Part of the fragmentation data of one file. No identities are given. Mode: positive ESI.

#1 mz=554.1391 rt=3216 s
554.1391:100
